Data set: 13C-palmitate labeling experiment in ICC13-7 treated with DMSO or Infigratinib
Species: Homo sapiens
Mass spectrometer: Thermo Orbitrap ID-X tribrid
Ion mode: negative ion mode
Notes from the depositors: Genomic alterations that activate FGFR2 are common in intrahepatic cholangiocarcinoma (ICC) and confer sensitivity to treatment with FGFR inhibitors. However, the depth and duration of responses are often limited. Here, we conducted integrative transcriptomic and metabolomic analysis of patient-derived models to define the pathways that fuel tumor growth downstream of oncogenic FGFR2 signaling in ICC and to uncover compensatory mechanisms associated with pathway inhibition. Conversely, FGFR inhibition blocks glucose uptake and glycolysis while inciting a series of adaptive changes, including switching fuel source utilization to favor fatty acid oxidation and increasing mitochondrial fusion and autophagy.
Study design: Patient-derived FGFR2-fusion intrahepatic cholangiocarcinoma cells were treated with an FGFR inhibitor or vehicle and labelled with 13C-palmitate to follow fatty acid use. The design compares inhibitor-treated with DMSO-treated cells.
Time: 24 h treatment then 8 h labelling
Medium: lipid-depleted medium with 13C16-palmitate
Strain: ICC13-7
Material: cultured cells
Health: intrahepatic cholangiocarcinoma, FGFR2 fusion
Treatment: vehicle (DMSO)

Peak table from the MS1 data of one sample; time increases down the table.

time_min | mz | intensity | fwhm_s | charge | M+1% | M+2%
7.42 | 587.251 | 5.0e5 | 37 | 1 | 22 | -
7.42 | 290.105 | 4.1e5 | 14 | 1 | 8 | 8
7.42 | 152.002 | 1.2e5 | 5 | - | - | -
7.42 | 301.096 | 1.1e5 | 60 | - | - | -
7.42 | 103.040 | 1.0e5 | 14 | - | - | -
7.44 | 186.046 | 1.2e6 | 5 | - | - | -
7.44 | 128.035 | 8.6e5 | 14 | - | - | -
7.44 | 103.015 | 7.9e5 | 15 | - | - | -
7.44 | 157.077 | 6.6e5 | 9 | 1 | 9 | -
7.44 | 160.062 | 2.2e5 | 5 | - | - | -
7.44 | 134.895 | 1.5e5 | 21 | - | - | -
7.44 | 176.043 | 1.4e5 | 7 | - | - | -
7.44 | 114.936 | 9.9e4 | 30 | - | - | -
7.46 | 333.091 | 1.1e6 | 18 | - | - | -
7.48 | 175.043 | 1.0e6 | 5 | - | - | -
7.48 | 186.046 | 5.8e5 | 9 | 1 | 12 | 48
7.48 | 124.991 | 3.4e5 | 9 | - | - | -
7.50 | 128.035 | 8.6e5 | 7 | - | - | -
7.50 | 176.043 | 1.2e5 | 5 | - | - | -
7.50 | 291.097 | 1.0e5 | 18 | 1 | 31 | -
7.51 | 186.046 | 1.1e6 | 5 | 1 | 0 | 26
7.51 | 124.991 | 8.9e5 | 5 | - | - | -
7.51 | 116.929 | 8.0e5 | 16 | - | - | -
7.51 | 160.062 | 2.0e5 | 5 | - | - | -
7.51 | 152.002 | 1.2e5 | 5 | - | - | -
7.51 | 168.067 | 1.1e5 | 5 | - | - | -
7.54 | 228.127 | 6.0e5 | 16 | 1 | 15 | -
7.54 | 215.090 | 3.9e5 | 28 | - | - | -
7.54 | 307.112 | 3.2e5 | 19 | 1 | 20 | -
7.54 | 135.031 | 1.9e5 | 7 | 1 | 9 | -
7.58 | 128.035 | 1.1e6 | 5 | - | - | -
7.58 | 186.046 | 9.6e5 | 7 | 1 | 0 | 1
7.58 | 124.991 | 8.3e5 | 7 | - | - | -
7.58 | 157.077 | 4.5e5 | 8 | - | - | -
7.58 | 143.057 | 2.6e5 | 24 | - | - | -
7.58 | 351.102 | 2.1e5 | 16 | 1 | 25 | -
7.58 | 168.067 | 1.5e5 | 5 | 1 | 9 | -
7.59 | 135.031 | 1.9e5 | 7 | 1 | 9 | 4
7.62 | 186.046 | 9.3e5 | 7 | 1 | 6 | -
7.62 | 176.043 | 1.5e5 | 9 | - | - | -
7.62 | 103.015 | 1.4e5 | 6 | - | - | -
7.63 | 175.043 | 1.2e6 | 5 | 1 | 6 | -
7.63 | 128.035 | 6.5e5 | 7 | 1 | 5 | -
7.63 | 157.077 | 1.8e5 | 8 | - | - | -
7.66 | 128.035 | 1.1e6 | 12 | 1 | 3 | -
7.66 | 114.936 | 1.2e5 | 30 | - | - | -
7.67 | 175.043 | 1.2e6 | 5 | 1 | 6 | -
7.67 | 116.929 | 6.8e5 | 16 | - | - | -
7.67 | 135.031 | 1.0e5 | 12 | - | - | -
7.69 | 128.035 | 1.3e6 | 7 | 1 | 1 | -
7.69 | 91.029 | 2.7e5 | 7 | - | - | -
7.69 | 103.040 | 1.0e5 | 9 | - | - | -
7.71 | 186.046 | 1.0e6 | 14 | 1 | 5 | 26
7.71 | 124.991 | 9.4e5 | 9 | - | - | -
7.71 | 160.062 | 2.9e5 | 12 | 1 | 8 | -
7.71 | 116.929 | 2.8e5 | 9 | - | - | -
7.73 | 164.072 | 2.7e5 | 5 | - | - | -
7.73 | 176.043 | 1.4e5 | 5 | - | - | -
7.73 | 152.002 | 1.1e5 | 14 | 1 | 7 | -
7.73 | 135.031 | 1.0e5 | 5 | - | - | -
7.75 | 187.042 | 1.7e6 | 5 | 1 | 9 | -
7.75 | 175.043 | 1.2e6 | 5 | - | - | -
7.75 | 128.035 | 6.3e5 | 8 | - | - | -
7.75 | 157.077 | 1.4e5 | 14 | - | - | -
7.77 | 124.991 | 9.4e5 | 7 | - | - | -
7.77 | 455.187 | 8.4e5 | 30 | 1 | 15 | -
7.77 | 193.072 | 1.3e5 | 10 | 1 | 8 | -
7.79 | 187.042 | 1.3e6 | 9 | 1 | 12 | -
7.79 | 175.043 | 1.1e6 | 5 | 1 | 1 | -
7.79 | 124.991 | 3.7e5 | 5 | - | - | -
7.79 | 186.046 | 3.3e5 | 9 | - | - | -
7.79 | 116.929 | 2.6e5 | 6 | - | - | -
7.81 | 164.072 | 1.3e6 | 5 | - | - | -
7.81 | 116.929 | 6.4e5 | 7 | - | - | -
7.83 | 128.035 | 1.2e6 | 7 | - | - | -
7.83 | 164.072 | 9.0e5 | 7 | - | - | -
7.83 | 186.046 | 5.7e5 | 13 | - | - | -
7.83 | 160.062 | 2.4e5 | 14 | - | - | -
7.85 | 124.991 | 1.1e6 | 5 | - | - | -
7.85 | 89.025 | 4.5e5 | 19 | 1 | 3 | -
7.85 | 103.040 | 1.2e5 | 14 | - | - | -
7.85 | 539.219 | 1.1e5 | 50 | - | - | -
7.86 | 128.035 | 4.4e5 | 8 | - | - | -
7.86 | 124.991 | 3.1e5 | 5 | - | - | -
7.89 | 76.970 | 1.1e6 | 24 | - | - | -
7.89 | 174.099 | 5.7e5 | 7 | - | - | -
7.89 | 527.219 | 4.2e5 | 72 | - | - | -
7.91 | 175.043 | 9.6e5 | 6 | - | - | -
7.91 | 176.043 | 2.0e5 | 12 | - | - | -
7.93 | 176.047 | 2.5e5 | 7 | - | - | -
7.93 | 608.266 | 1.3e5 | 19 | 1 | 25 | -
7.95 | 124.991 | 1.2e6 | 7 | - | - | -
7.97 | 128.035 | 1.3e6 | 12 | - | - | -
7.97 | 174.099 | 9.4e5 | 11 | - | - | -
7.97 | 186.046 | 2.0e5 | 9 | - | - | -
7.97 | 89.025 | 1.9e5 | 26 | - | - | -
7.97 | 89.026 | 1.1e5 | 24 | - | - | -
7.98 | 175.043 | 1.3e6 | 8 | - | - | -
7.98 | 147.045 | 1.6e5 | 12 | - | - | -
8.05 | 124.991 | 1.1e6 | 12 | - | - | -
